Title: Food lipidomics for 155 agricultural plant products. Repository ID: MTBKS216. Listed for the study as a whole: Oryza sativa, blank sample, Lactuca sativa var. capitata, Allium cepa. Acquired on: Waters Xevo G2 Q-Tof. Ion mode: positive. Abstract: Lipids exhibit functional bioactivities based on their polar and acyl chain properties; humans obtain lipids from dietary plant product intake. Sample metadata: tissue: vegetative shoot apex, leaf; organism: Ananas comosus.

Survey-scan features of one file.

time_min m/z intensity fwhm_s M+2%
6.15 956.7109 1.9e3 13 -
6.15 886.6557 5.1e2 19 -
6.18 797.6671 1.5e3 14 -
6.18 568.4296 1.5e3 14 -
6.18 570.4295 1.2e3 12 -
6.18 691.5080 1.2e3 44 -
6.18 717.5216 6.5e2 13 -
6.18 915.5611 5.1e2 16 -
6.22 1058.7848 1.9e3 10 -
6.22 760.5715 1.3e3 34 -
6.22 712.1978 8.2e2 8 -
6.22 169.1355 6.0e2 11 -
6.25 1222.8894 1.4e3 15 -
6.25 854.6630 1.3e3 9 -
6.29 620.5836 2.1e3 11 -
6.29 696.8466 1.5e3 10 -
6.29 785.5759 6.9e2 13 -
6.29 893.5661 5.5e2 7 -
6.29 693.5152 4.4e2 15 -
6.29 894.5382 4.2e2 17 -
6.29 999.7894 4.2e2 7 -
6.31 889.6664 2.2e3 13 -
6.31 570.5277 2.1e3 9 -
6.31 836.7152 1.2e3 11 -
6.31 886.5549 8.5e2 20 -
6.31 681.8402 8.1e2 9 -
6.34 716.5139 1.8e3 13 -
6.34 758.5716 1.0e3 33 -
6.34 782.5558 7.0e2 21 -
6.34 715.4993 5.6e2 27 -
6.34 761.5758 5.5e2 20 -
6.37 662.6219 1.8e3 10 -
6.37 149.1338 1.7e3 8 -
6.37 177.1663 1.5e3 14 -
6.37 273.2553 1.4e3 13 -
6.37 867.6438 9.5e2 15 -
6.37 758.5451 7.5e2 23 -
6.41 163.1498 2.0e3 6 -
6.41 191.1809 1.4e3 7 -
6.41 189.1629 1.2e3 10 -
